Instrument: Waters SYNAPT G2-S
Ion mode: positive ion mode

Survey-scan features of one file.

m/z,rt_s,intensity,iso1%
182.626,756,1.6e3,-
115.864,756,1.6e3,-
182.543,756,1.4e3,35
182.553,756,1.3e3,-
182.704,756,1.3e3,-
182.735,756,1.3e3,-
115.645,756,1.1e3,-
115.406,756,1.1e3,-
115.882,756,1.0e3,-
182.578,756,9.9e2,-
115.916,756,9.2e2,-
115.184,756,8.6e2,-
182.964,756,8.0e2,-
118.217,756,7.9e2,-
182.508,756,7.8e2,-
115.515,756,7.6e2,-
182.590,756,7.6e2,-
183.006,756,7.4e2,-
182.142,756,6.6e2,-
115.533,756,6.3e2,-
118.209,756,5.7e2,-
115.215,756,5.3e2,-
182.686,757,2.3e3,-
182.714,757,2.1e3,23
115.847,757,2.0e3,-
115.893,757,1.7e3,-
182.788,757,1.4e3,-
115.650,757,1.4e3,-
182.827,757,1.4e3,-
115.601,757,1.4e3,-
182.571,757,1.3e3,-
115.632,757,1.2e3,-
115.573,757,1.0e3,-
182.438,757,1.0e3,-
182.239,757,9.5e2,-
182.516,757,9.5e2,-
115.521,757,7.1e2,-
116.785,757,7.0e2,-
115.971,757,6.1e2,-
116.671,757,5.9e2,-
